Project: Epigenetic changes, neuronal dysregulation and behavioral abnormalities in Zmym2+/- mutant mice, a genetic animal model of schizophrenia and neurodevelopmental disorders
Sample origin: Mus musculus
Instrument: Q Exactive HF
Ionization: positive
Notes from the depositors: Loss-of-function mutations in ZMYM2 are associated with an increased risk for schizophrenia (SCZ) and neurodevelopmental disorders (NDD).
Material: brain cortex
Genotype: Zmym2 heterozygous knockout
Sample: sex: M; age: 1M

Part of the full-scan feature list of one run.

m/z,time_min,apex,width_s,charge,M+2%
70.029,4.33,4.1e5,2,-,-
191.049,4.33,3.8e5,5,-,-
206.102,4.33,3.5e5,7,-,-
74.024,4.33,3.3e5,1,-,-
123.092,4.34,5.5e5,16,-,-
116.034,4.35,2.5e6,1,-,-
135.048,4.35,1.8e6,3,-,-
126.092,4.35,4.7e5,32,-,-
70.029,4.36,4.7e5,3,-,-
135.048,4.37,2.4e6,1,1,-
214.011,4.37,1.7e6,3,-,-
212.149,4.37,7.7e5,9,-,-
74.024,4.37,6.1e5,2,-,-
133.086,4.37,3.1e5,8,-,-
337.273,4.38,3.0e5,3,1,-
100.076,4.39,2.1e6,1,-,-
136.062,4.39,5.3e5,7,-,-
212.053,4.39,1.6e6,2,-,-
70.029,4.39,1.1e6,4,-,-
74.024,4.39,6.8e5,2,-,-
286.103,4.39,5.1e5,8,-,-
176.067,4.39,3.1e5,1,-,-
176.098,4.40,2.9e5,4,-,-
154.061,4.41,5.9e5,8,-,-
300.092,4.41,3.9e5,7,-,-
100.076,4.42,2.4e6,3,-,-
214.011,4.42,2.2e6,8,-,-
373.085,4.42,1.1e6,12,1,-
351.103,4.42,6.6e5,10,-,-
400.020,4.42,4.9e5,12,-,-
178.060,4.42,2.2e6,10,1,-
166.098,4.42,1.1e6,8,-,-
70.029,4.42,1.0e6,2,-,-
74.024,4.42,8.5e5,1,-,-
405.022,4.42,5.6e5,17,-,-
98.024,4.42,4.1e5,10,-,-
159.042,4.42,2.6e5,11,-,-
135.048,4.43,3.1e6,3,-,-
212.053,4.43,2.5e6,3,-,-
196.170,4.43,1.2e6,17,-,-
100.076,4.44,2.3e6,2,-,-
158.027,4.44,7.7e5,8,-,-
153.066,4.45,1.1e6,2,-,-
339.289,4.46,7.8e5,4,1,-
177.061,4.46,3.5e5,4,-,-
104.071,4.47,6.4e5,17,-,-
153.066,4.48,1.4e6,2,1,-
70.029,4.48,9.8e5,3,-,-
131.053,4.48,8.2e5,11,-,-
291.988,4.48,3.1e5,7,-,-
176.011,4.48,2.8e5,6,-,-
176.051,4.48,1.4e6,4,-,-
236.022,4.48,4.0e5,8,-,-
153.041,4.48,3.6e5,9,-,-
176.099,4.48,3.6e5,3,-,-
575.068,4.48,2.7e5,10,-,-
198.032,4.48,2.7e5,6,-,-
148.060,4.48,2.2e6,6,-,-
254.033,4.49,1.9e6,10,-,-
276.014,4.49,1.6e6,7,-,-
84.044,4.49,8.7e5,8,-,-
312.004,4.49,8.4e5,19,-,-
173.064,4.49,3.1e5,7,1,-
132.102,4.49,3.0e5,38,-,-
126.092,4.49,4.1e5,12,-,-
433.052,4.49,2.5e5,8,-,-
100.076,4.50,2.5e6,1,1,-
118.086,4.50,4.0e5,13,-,-
74.024,4.50,6.4e5,2,-,-
176.052,4.51,1.2e6,3,-,-
134.043,4.51,4.4e5,3,-,-
198.033,4.51,3.3e5,3,-,-
198.042,4.51,2.8e5,5,-,-
159.048,4.52,2.6e6,3,-,-
176.058,4.52,1.9e6,2,-,-
148.060,4.52,1.9e6,2,-,-
118.065,4.52,6.1e5,14,-,-
141.000,4.52,4.3e5,16,-,-
285.083,4.52,3.8e5,9,-,-
134.081,4.52,3.7e5,6,-,-
176.063,4.52,3.5e5,1,-,-
100.076,4.52,2.6e6,2,-,-
148.060,4.52,2.0e6,5,-,-
216.085,4.52,7.3e5,18,-,-
198.043,4.52,2.6e5,4,-,-
147.076,4.53,4.1e5,23,-,-
135.049,4.53,1.0e6,1,-,-
114.066,4.54,6.4e5,10,-,-
228.027,4.54,5.8e5,10,-,-
123.056,4.55,2.8e6,1,-,-
172.061,4.55,2.7e6,3,-,-
166.098,4.55,1.0e6,1,-,-
116.034,4.55,1.3e6,2,-,-
177.053,4.55,2.5e5,2,-,-
148.060,4.55,1.8e6,2,-,-
253.164,4.55,8.4e5,8,-,-
135.049,4.55,8.1e5,1,-,-
132.077,4.55,4.5e5,32,-,-
270.191,4.55,3.9e5,9,1,-
123.056,4.56,2.5e6,2,-,-
